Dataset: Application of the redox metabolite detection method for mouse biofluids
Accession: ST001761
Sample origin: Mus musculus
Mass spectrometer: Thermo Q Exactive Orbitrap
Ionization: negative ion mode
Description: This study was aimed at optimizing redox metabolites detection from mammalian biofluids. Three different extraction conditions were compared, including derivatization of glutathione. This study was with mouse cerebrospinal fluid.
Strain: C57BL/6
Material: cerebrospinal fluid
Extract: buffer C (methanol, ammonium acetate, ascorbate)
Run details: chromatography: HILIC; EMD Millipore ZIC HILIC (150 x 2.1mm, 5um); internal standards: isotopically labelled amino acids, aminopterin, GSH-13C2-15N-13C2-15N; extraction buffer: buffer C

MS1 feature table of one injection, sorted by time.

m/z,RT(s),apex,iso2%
178.994,263,2.1e4,-
381.031,263,2.0e4,-
295.166,263,1.9e4,-
483.191,263,1.9e4,-
221.155,263,1.8e4,-
250.978,264,3.7e4,-
139.001,264,2.2e4,-
170.082,264,2.0e4,-
182.989,264,1.9e4,-
433.025,264,1.7e4,-
240.059,264,1.7e4,-
123.045,264,1.7e4,-
110.976,266,5.4e4,-
249.171,266,2.7e4,-
223.134,266,2.5e4,-
316.950,266,2.3e4,-
132.929,266,2.2e4,-
243.012,266,1.7e4,-
221.182,267,3.5e4,-
134.047,267,3.0e4,-
173.046,267,2.8e4,-
133.051,267,2.3e4,-
100.040,267,2.1e4,-
227.020,269,4.2e4,-
477.053,269,3.4e4,-
125.061,269,2.3e4,-
166.023,269,2.0e4,-
99.009,270,1.4e5,-
239.140,270,4.0e4,-
288.044,270,3.8e4,-
151.004,270,2.8e4,-
94.993,270,2.8e4,-
94.984,270,2.5e4,-
350.037,270,2.4e4,-
213.015,270,2.1e4,-
219.015,270,1.9e4,-
381.232,270,1.7e4,-
243.051,272,9.9e4,-
372.971,272,3.2e4,-
259.046,272,2.5e4,-
165.997,272,2.2e4,-
156.943,272,1.9e4,-
192.103,272,1.9e4,-
176.028,273,2.8e4,-
167.038,273,2.6e4,-
159.103,273,2.4e4,-
166.051,273,1.8e4,-
125.024,275,2.5e4,-
113.097,275,2.0e4,-
141.056,275,1.9e4,-
269.030,275,1.8e4,-
258.062,276,3.1e4,-
309.023,276,3.0e4,-
227.129,276,1.8e4,-
213.150,276,1.7e4,-
208.986,278,2.9e4,-
134.047,278,2.9e4,-
277.144,278,2.5e4,-
100.004,278,1.8e4,-
220.936,279,3.7e4,-
127.004,279,2.8e4,-
294.135,279,2.1e4,-
147.030,281,1.6e5,-
96.977,281,1.3e5,-
77.970,281,2.2e4,-
130.051,282,3.7e4,-
191.108,282,2.4e4,-
112.052,284,1.4e5,-
181.051,284,1.1e5,-
103.999,284,3.9e4,-
337.206,284,2.9e4,-
321.211,284,2.7e4,-
236.105,284,2.4e4,-
341.196,284,2.2e4,-
113.036,284,2.0e4,-
197.097,284,1.8e4,-
321.047,284,1.8e4,-
166.018,285,6.2e4,-
149.995,285,2.9e4,-
132.929,285,2.1e4,-
94.977,285,2.0e4,-
253.144,285,1.8e4,-
310.878,285,1.7e4,-
242.176,285,1.7e4,-
96.970,285,1.7e4,-
341.114,285,1.7e4,-
360.888,287,2.6e4,-
134.047,287,3.0e4,-
133.014,287,2.7e4,-
216.015,287,2.6e4,-
142.051,287,2.4e4,-
97.029,287,2.1e4,-
115.004,288,9.1e4,-
413.084,288,8.9e4,-
133.066,288,2.4e4,-
112.040,288,2.1e4,-
139.077,288,2.0e4,-
219.051,290,3.7e4,-
199.134,290,2.7e4,-
156.075,290,2.6e4,-
173.046,290,2.0e4,-
282.911,290,1.7e4,-
138.942,290,1.7e4,-
147.030,291,1.6e5,-
220.936,291,4.4e4,-
232.925,291,2.5e4,-
236.174,291,2.1e4,-
243.062,293,6.6e4,-
265.044,293,5.7e4,-
138.056,293,2.5e4,-
167.038,293,2.4e4,-
80.012,293,1.8e4,-
93.019,294,5.1e4,-
306.058,294,3.5e4,-
96.009,294,2.2e4,-
395.390,294,1.7e4,-
283.256,296,2.3e4,-
173.096,296,6.6e4,-
245.078,296,6.4e4,-
100.040,296,3.0e4,-
165.075,296,2.8e4,-
305.037,296,2.7e4,-
147.045,296,1.9e4,-
372.066,296,1.8e4,-
466.989,296,1.7e4,-
123.009,297,2.0e4,-
166.023,297,2.0e4,-
213.016,297,1.9e4,-
295.264,297,1.7e4,-
221.155,299,2.4e4,-
116.934,299,2.3e4,-
125.900,299,1.8e4,-
276.932,300,3.3e4,-
149.061,300,2.5e4,-
260.929,300,2.3e4,-
113.097,300,2.3e4,-
143.035,300,2.3e4,-
193.024,300,1.8e4,-
257.925,300,1.8e4,-
102.064,300,1.7e4,-
244.906,302,3.1e4,-
221.182,302,2.8e4,-
144.975,302,2.3e4,-
341.196,302,2.1e4,-
197.155,302,1.9e4,-
166.044,302,1.9e4,-
236.174,302,1.8e4,-
86.000,304,6.8e4,-
116.960,304,5.0e4,-
298.914,304,4.9e4,-
89.021,304,3.4e4,-
93.019,304,3.3e4,-
197.958,304,2.0e4,-
132.929,304,1.8e4,-
94.977,305,2.5e4,-
146.966,305,2.4e4,-
182.989,305,2.2e4,-
187.061,305,2.2e4,-
133.014,305,2.0e4,-
221.118,305,1.9e4,-
213.150,305,1.8e4,-
103.040,307,1.6e5,-
157.051,307,2.1e4,-
464.991,307,2.0e4,-
114.020,308,6.0e4,-
105.056,308,2.9e4,-
490.411,308,2.2e4,-
165.997,308,2.0e4,-
125.024,308,1.7e4,-
373.063,308,1.7e4,-
320.896,310,4.2e4,-
134.047,310,3.2e4,-
137.941,310,3.1e4,-
89.047,310,1.8e4,-
228.932,311,1.0e5,-
160.062,311,4.2e4,-
334.896,313,3.1e4,-
145.087,313,2.4e4,-
166.023,313,2.3e4,-
141.056,313,2.3e4,-
236.096,313,2.2e4,-
170.082,313,2.0e4,-
130.095,313,1.8e4,-
142.051,313,1.7e4,-
315.291,313,1.7e4,-
96.977,314,1.2e5,-
220.936,314,3.6e4,-
252.994,314,2.5e4,-
191.108,314,2.2e4,-
166.066,314,2.0e4,-
197.958,314,1.9e4,-
112.004,314,1.8e4,-
245.030,316,7.6e4,-
350.110,317,4.3e4,-
91.040,317,3.3e4,-
86.025,317,2.4e4,-
152.043,317,1.8e4,-
153.092,319,2.8e4,-
280.903,319,2.5e4,-
226.083,319,2.3e4,-
